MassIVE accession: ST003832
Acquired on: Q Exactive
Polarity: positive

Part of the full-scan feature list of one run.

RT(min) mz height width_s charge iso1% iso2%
0.90 182.190 9.8e4 59 - - -
1.18 144.982 4.6e5 54 1 6 -
1.41 909.545 9.0e4 6 - - -
1.44 840.572 4.1e5 11 1 43 -
1.44 812.543 3.7e5 11 1 62 -
1.44 87.622 2.2e5 9 - - -
1.44 885.546 2.1e5 11 1 74 -
1.44 86.950 1.7e5 6 - - -
1.44 816.574 1.7e5 5 - - -
1.44 884.542 1.6e5 8 - - -
1.44 932.622 9.9e4 5 - - -
1.46 788.543 5.6e5 11 1 42 -
1.46 836.543 5.6e5 9 1 67 -
1.46 762.528 5.5e5 12 1 48 43
1.46 902.574 5.1e5 11 1 48 -
1.46 886.402 5.0e5 9 1 55 20
1.46 885.366 4.8e5 11 - - -
1.46 887.563 4.6e5 12 1 55 -
1.46 577.518 3.6e5 8 - - -
1.46 814.560 3.6e5 12 1 50 -
1.46 629.549 3.1e5 12 1 39 -
1.46 776.553 2.8e5 8 1 58 -
1.46 81.505 2.8e5 9 - - -
1.46 605.550 2.5e5 9 - - -
1.46 339.289 2.1e5 12 - - -
1.46 384.581 2.1e5 18 3 53 -
1.46 625.518 2.0e5 11 - - -
1.46 603.534 1.9e5 12 1 49 -
1.46 876.558 1.1e5 8 - - -
1.46 90.064 1.1e5 6 - - -
1.46 87.839 8.8e4 9 - - -
1.49 449.336 5.1e5 23 - - -
1.49 87.397 4.4e5 12 - - -
1.49 882.601 4.4e5 9 1 46 -
1.49 780.588 4.3e5 23 1 52 -
1.49 680.479 4.2e5 9 1 39 -
1.49 880.587 4.2e5 20 1 53 -
1.49 538.520 4.1e5 14 1 27 -
1.49 778.573 4.1e5 30 1 57 -
1.49 740.521 4.0e5 29 1 62 -
1.49 351.243 4.0e5 14 3 85 -
1.49 822.598 4.0e5 18 1 61 -
1.49 663.453 3.6e5 9 1 48 -
1.49 748.523 3.4e5 12 1 60 -
1.49 684.202 3.4e5 11 1 55 46
1.49 819.608 3.4e5 12 - - -
1.49 628.194 3.3e5 12 - - -
1.49 81.392 2.8e5 11 - - -
1.49 92.508 2.8e5 20 - - -
1.49 84.618 2.5e5 18 - - -
1.49 674.285 2.5e5 12 - - -
1.49 878.568 2.4e5 12 1 45 -
1.49 84.283 2.2e5 11 - - -
1.49 89.840 2.2e5 9 - - -
1.49 738.542 2.1e5 20 - - -
1.49 637.305 2.1e5 14 - - -
1.49 92.956 2.1e5 12 - - -
1.49 842.588 2.1e5 18 - - -
1.49 884.613 1.9e5 27 1 75 -
1.49 434.780 1.7e5 17 - - -
1.49 85.394 1.7e5 26 - - -
1.49 890.660 1.7e5 30 1 68 -
1.49 722.510 1.7e5 20 - - -
1.49 846.598 1.6e5 15 - - -
1.49 520.509 1.6e5 36 - - -
1.49 695.357 1.5e5 8 - - -
1.49 888.645 1.5e5 18 - - -
1.49 930.605 1.3e5 8 - - -
1.49 702.212 1.2e5 17 3 192 -
1.49 690.507 1.2e5 36 - - -
1.49 93.068 1.1e5 9 - - -
1.49 721.504 1.0e5 9 - - -
1.49 703.213 1.0e5 11 - - -
1.49 810.524 9.7e4 12 - - -
1.49 85.505 8.7e4 9 - - -
1.49 85.170 8.6e4 9 - - -
1.49 660.554 8.0e4 8 - - -
1.49 80.502 7.0e4 17 - - -
1.51 441.787 5.8e5 12 2 36 -
1.51 700.570 5.6e5 35 - - -
1.51 84.507 5.0e5 17 - - -
1.51 824.649 3.7e5 20 1 64 -
1.51 824.615 3.6e5 20 1 52 -
1.51 864.644 3.4e5 26 1 59 -
1.51 742.536 3.1e5 29 - - -
1.51 88.512 2.8e5 20 - - -
1.51 87.286 2.8e5 9 - - -
1.51 85.398 2.7e5 8 - - -
1.51 526.361 2.6e5 9 2 65 -
1.51 90.289 2.4e5 8 - - -
1.51 184.069 2.4e5 38 - - -
1.51 554.175 2.2e5 12 - - -
1.51 828.552 2.1e5 15 - - -
1.51 728.521 1.8e5 32 1 71 -
1.51 779.540 1.7e5 21 - - -
1.51 758.220 1.5e5 24 1 66 -
1.51 463.131 1.4e5 9 - - -
1.51 90.514 1.3e5 38 - - -
1.51 731.576 1.3e5 42 - - -
1.51 800.577 1.1e5 24 - - -
1.51 81.617 1.1e5 30 - - -
1.51 190.144 1.1e5 35 - - -
1.51 87.846 1.1e5 35 - - -
1.54 87.175 5.2e5 21 - - -
1.54 84.396 5.2e5 12 - - -
1.54 90.177 4.8e5 14 - - -
1.54 89.953 4.8e5 12 - - -
1.54 87.734 4.2e5 32 - - -
1.54 720.550 4.2e5 29 - - -
1.54 842.660 3.6e5 39 - - -
1.54 79.840 3.4e5 23 - - -
1.54 87.062 3.3e5 15 - - -
1.54 84.731 3.0e5 24 - - -
1.54 92.732 2.4e5 20 - - -
1.54 88.288 2.4e5 6 - - -
1.54 82.951 2.3e5 11 - - -
1.54 826.629 1.9e5 12 1 63 -
1.54 81.169 1.9e5 9 - - -
1.54 764.558 1.7e5 12 - - -
1.54 83.067 1.6e5 32 - - -
1.54 81.618 1.5e5 32 - - -
1.54 90.401 1.5e5 17 - - -
1.54 92.620 1.5e5 14 - - -
1.54 85.842 1.4e5 20 - - -
1.54 82.731 1.3e5 30 - - -
1.54 664.527 1.3e5 27 - - -
1.54 92.284 1.3e5 18 - - -
1.54 425.774 1.2e5 15 - - -
1.54 167.034 1.1e5 20 - - -
1.54 630.192 1.1e5 6 - - -
1.54 83.616 1.1e5 35 - - -
1.54 480.157 9.9e4 8 - - -
1.54 83.062 8.8e4 14 - - -
1.56 771.569 4.6e5 30 - - -
1.56 742.574 4.0e5 26 1 59 -
1.56 716.522 3.3e5 30 1 67 -
1.56 78.503 2.2e5 15 - - -
1.56 369.351 2.1e5 14 - - -
1.56 820.582 2.1e5 18 1 68 -
1.56 786.538 1.9e5 17 - - -
1.56 692.522 1.9e5 26 - - -
1.56 463.364 1.7e5 33 - - -
1.56 79.952 1.5e5 20 - - -
1.56 223.063 1.4e5 15 - - -
1.56 89.729 1.4e5 23 - - -
1.56 371.100 1.3e5 20 - - -
1.56 351.912 1.2e5 11 - - -
1.56 389.111 1.1e5 8 - - -
1.56 818.569 1.1e5 21 - - -
1.56 78.279 1.1e5 24 - - -
1.56 84.060 9.9e4 21 - - -
1.56 212.090 8.4e4 6 - - -
1.56 866.587 8.1e4 17 - - -
1.59 78.174 5.7e5 9 - - -
1.59 776.581 5.6e5 17 - - -
1.59 675.674 5.2e5 17 1 47 -
1.59 678.505 5.1e5 24 - - -
1.59 300.198 4.8e5 17 - - -
1.59 354.336 4.3e5 18 1 32 -
1.59 760.511 4.3e5 21 1 36 -
1.59 818.604 4.1e5 20 - - -
1.59 795.571 3.8e5 29 - - -
1.59 279.159 3.0e5 38 - - -
1.59 82.955 2.9e5 30 - - -
1.59 800.648 2.9e5 26 1 56 -
1.59 778.536 2.6e5 15 - - -
1.59 412.389 2.5e5 17 - - -
1.59 760.524 2.4e5 17 - - -
1.59 85.398 2.1e5 9 - - -
1.59 90.290 2.1e5 24 - - -
1.59 477.380 2.1e5 32 - - -
1.59 87.287 2.0e5 23 - - -
1.59 190.050 1.8e5 33 - - -
1.59 81.170 1.7e5 15 - - -
1.59 740.557 1.7e5 24 - - -
1.59 450.340 1.6e5 17 - - -
1.59 392.254 1.5e5 26 - - -
1.59 749.582 1.5e5 24 - - -
1.59 444.379 1.2e5 21 - - -
1.59 806.607 1.0e5 17 - - -
1.59 86.727 9.6e4 24 - - -
1.59 85.174 9.3e4 14 - - -
1.59 82.727 9.1e4 18 - - -
1.59 77.950 8.3e4 18 - - -
1.61 336.326 5.8e5 24 1 26 -
1.61 702.564 4.6e5 33 - - -
1.61 690.541 4.1e5 27 1 67 -
1.61 399.250 4.1e5 32 - - -
1.61 125.000 3.5e5 29 - - -
1.61 731.604 2.8e5 39 - - -
1.61 776.641 2.3e5 41 - - -
1.61 721.555 2.2e5 21 - - -
1.61 811.667 2.1e5 48 - - -
1.61 743.541 1.9e5 21 - - -
1.61 312.325 1.9e5 15 - - -
1.61 410.373 1.9e5 20 - - -
1.61 334.310 1.7e5 21 - - -
1.61 315.203 1.3e5 8 - - -
1.61 477.084 1.2e5 42 - - -
1.61 703.510 1.2e5 24 - - -
1.61 350.305 1.2e5 39 - - -
1.61 85.846 1.2e5 29 - - -
1.61 363.260 1.2e5 29 - - -
1.61 92.844 1.1e5 21 - - -
1.61 892.677 1.1e5 36 - - -
1.61 868.676 1.1e5 15 - - -
1.61 78.614 1.1e5 23 - - -
1.64 265.195 2.1e5 12 - - -
1.64 275.112 1.4e5 15 - - -
1.64 460.203 1.3e5 33 - - -
1.66 339.345 5.8e5 21 1 18 -
1.66 679.509 2.2e5 24 - - -
1.66 300.700 1.8e5 23 - - -
1.66 294.860 1.7e5 21 - - -
1.66 257.519 1.6e5 18 - - -
1.66 728.556 1.6e5 48 - - -
1.66 817.648 1.5e5 50 - - -
1.66 89.618 1.3e5 14 - - -
1.66 75.055 7.5e4 9 - - -
1.66 818.638 6.5e4 11 - - -
1.69 78.174 5.8e5 8 - - -
1.69 86.951 4.6e5 8 - - -
1.69 362.758 3.4e5 15 - - -
1.69 89.953 3.0e5 18 - - -
1.69 78.285 2.3e5 32 - - -
1.69 777.582 2.2e5 23 - - -
1.69 353.324 1.8e5 33 - - -
1.69 466.175 1.7e5 35 - - -
1.69 729.590 1.6e5 41 - - -
1.69 722.596 1.5e5 17 - - -
1.69 82.951 1.4e5 18 - - -
1.69 278.185 1.2e5 14 - - -
1.69 471.306 1.1e5 15 - - -
1.69 71.085 9.9e4 30 - - -
1.69 123.092 8.5e4 11 - - -
1.72 485.358 4.1e5 26 1 26 -
1.72 84.396 3.3e5 11 - - -
1.72 163.075 2.4e5 30 - - -
1.72 242.175 1.8e5 24 - - -
1.72 717.590 1.6e5 23 - - -
1.72 482.324 1.2e5 27 - - -
1.72 785.649 1.2e5 26 - - -
1.72 826.666 1.1e5 32 - - -
1.74 229.199 1.9e5 47 - - -
1.74 843.663 1.5e5 48 - - -
1.74 544.340 1.2e5 35 - - -
1.74 415.211 1.1e5 48 - - -
1.74 577.519 9.8e4 30 - - -
1.74 211.169 9.5e4 53 - - -
1.74 508.376 8.0e4 27 - - -
1.77 238.092 2.0e5 45 - - -
1.77 776.553 1.3e5 32 - - -
1.77 812.674 1.2e5 14 - - -
1.77 192.138 1.1e5 44 - - -
1.77 461.358 8.7e4 8 - - -
1.79 78.174 4.6e5 24 - - -
1.79 90.066 4.0e5 21 - - -
1.79 331.002 9.0e4 56 - - -
1.79 482.360 8.6e4 24 - - -
1.79 510.392 7.9e4 21 - - -
1.82 730.572 2.5e5 50 - - -
1.82 90.177 1.9e5 6 - - -
1.82 337.101 1.3e5 35 - - -
1.82 159.065 9.6e4 11 - - -
1.82 887.401 8.6e4 6 - - -
1.82 248.169 8.4e4 6 - - -
1.82 865.577 7.8e4 8 - - -
1.82 383.217 6.9e4 11 - - -
1.82 725.557 6.1e4 9 - - -
1.84 87.623 5.2e5 26 - - -
1.84 522.355 4.5e5 30 1 36 -
1.84 689.557 2.8e5 29 - - -
1.84 84.396 2.1e5 18 - - -
1.84 870.691 1.7e5 38 - - -
1.84 88.512 1.2e5 21 - - -
1.84 868.675 1.1e5 26 - - -
1.84 88.288 1.0e5 14 - - -
1.84 297.217 7.9e4 36 - - -
1.87 814.685 3.8e5 54 - - -
1.87 387.192 1.1e5 35 - - -
1.89 777.557 1.1e5 20 - - -
1.89 207.159 1.1e5 36 - - -
1.89 432.237 1.1e5 48 - - -
1.89 727.544 8.4e4 6 - - -
1.92 90.177 1.7e5 17 - - -
1.92 358.367 1.6e5 36 - - -
1.94 497.343 2.0e5 30 - - -
1.94 149.060 6.3e4 12 - - -
1.97 290.268 1.4e5 104 - - -
1.97 309.227 1.2e5 48 - - -
1.97 214.180 1.2e5 38 - - -
1.97 810.678 1.0e5 35 - - -
1.97 371.315 8.6e4 17 - - -
1.99 296.131 2.8e5 39 - - -
1.99 237.169 1.5e5 48 - - -
1.99 648.628 1.2e5 41 - - -
1.99 239.127 1.1e5 35 - - -
1.99 91.054 8.8e4 44 - - -
1.99 473.264 7.3e4 24 - - -
2.02 365.095 3.2e5 24 1 26 -
2.02 461.358 1.1e5 39 - - -
2.02 816.700 1.1e5 33 - - -
2.02 476.306 1.1e5 30 - - -
2.02 272.222 1.0e5 23 - - -
2.02 125.090 7.7e4 54 - - -
2.02 313.175 6.6e4 33 - - -
2.04 251.185 3.9e5 39 1 20 -
2.04 972.732 1.0e5 42 - - -
2.07 280.136 1.9e5 47 - - -
2.07 200.165 7.9e4 14 - - -
2.07 312.114 6.7e4 17 - - -
2.09 393.158 2.7e5 35 - - -
2.09 352.132 2.0e5 26 - - -
2.09 815.693 1.9e5 36 - - -
2.09 217.107 1.4e5 41 - - -
2.09 241.154 1.3e5 30 - - -
2.09 164.143 1.0e5 56 - - -
2.09 183.102 6.4e4 17 - - -
2.09 727.545 6.1e4 9 - - -
2.09 537.166 6.0e4 11 - - -
2.12 357.087 1.8e5 21 - - -
2.12 216.196 1.3e5 20 - - -
2.12 163.133 1.3e5 44 - - -
2.12 309.126 1.0e5 24 - - -
2.12 864.574 9.0e4 12 1 74 -
2.12 167.107 8.5e4 24 - - -
2.12 888.568 6.9e4 12 - - -
2.14 257.222 1.7e5 27 - - -
2.14 198.185 1.2e5 32 - - -
2.14 432.280 1.0e5 30 - - -
2.14 239.212 8.6e4 24 - - -
2.14 282.279 5.8e4 15 - - -
2.14 184.133 4.7e4 17 - - -
2.17 243.206 2.1e5 15 - - -
2.17 300.289 1.5e5 44 - - -
2.17 193.143 1.5e5 42 - - -
2.17 274.274 1.5e5 47 - - -
2.17 225.196 1.5e5 23 - - -
2.17 302.243 1.3e5 29 - - -
2.17 367.093 1.0e5 38 - - -
2.17 220.133 8.3e4 36 - - -
2.17 247.088 7.3e4 15 - - -
2.17 343.295 7.2e4 30 - - -
2.17 288.289 5.3e4 6 - - -
2.19 212.164 3.2e5 20 - - -
2.19 732.582 1.8e5 12 - - -
2.19 344.227 1.7e5 24 - - -
2.19 451.124 1.6e5 63 - - -
2.19 453.124 1.3e5 20 - - -
2.19 388.254 1.3e5 27 - - -
2.19 155.107 8.3e4 56 - - -
2.19 123.092 7.1e4 63 - - -
2.19 441.332 6.8e4 36 - - -
2.19 258.080 6.5e4 8 - - -
2.22 468.115 5.7e5 62 1 18 -
2.22 484.146 2.0e5 39 - - -
2.22 499.145 1.8e5 23 - - -
2.22 230.175 1.8e5 15 - - -
2.22 180.102 1.4e5 36 - - -
2.22 213.050 8.3e4 9 - - -
2.22 231.124 6.4e4 42 - - -
2.22 269.186 6.3e4 27 - - -
2.22 142.123 4.9e4 12 - - -
2.24 183.076 4.3e5 23 - - -
2.24 310.248 3.6e5 23 1 24 -
2.24 251.175 2.9e5 18 - - -
2.24 221.170 2.8e5 26 - - -
2.24 505.097 1.2e5 23 - - -
2.24 148.060 1.0e5 23 - - -
2.24 583.226 1.0e5 17 - - -
2.24 517.168 9.1e4 33 - - -
2.24 555.044 6.7e4 11 - - -
2.24 213.123 6.2e4 60 - - -
2.24 183.113 6.0e4 12 - - -
2.27 523.205 3.0e5 18 - - -
2.27 302.196 2.7e5 17 - - -
2.27 428.084 1.6e5 29 - - -
2.27 283.175 1.0e5 23 - - -
2.27 221.065 9.7e4 75 - - -
2.27 430.084 9.3e4 33 - - -
2.27 599.221 8.2e4 15 - - -
2.27 224.128 6.9e4 69 - - -
2.27 464.155 6.5e4 11 - - -
2.27 522.210 6.2e4 11 - - -
2.27 228.123 6.0e4 27 - - -
2.27 240.142 5.4e4 30 - - -
2.27 158.118 5.3e4 8 - - -
2.30 423.129 5.6e5 21 - - -
2.30 457.147 2.4e5 21 - - -
2.30 287.087 8.2e4 36 - - -
2.30 456.151 7.9e4 18 - - -
2.30 371.315 6.2e4 6 - - -
2.32 244.081 2.4e5 33 - - -
2.32 248.170 8.8e4 141 - - -
2.32 216.159 6.2e4 15 - - -
2.35 439.124 5.6e5 20 - - -
2.35 429.080 5.5e5 35 - - -
2.35 445.075 3.3e5 23 1 18 -
2.35 192.159 2.1e5 33 - - -
2.35 198.149 1.3e5 35 - - -
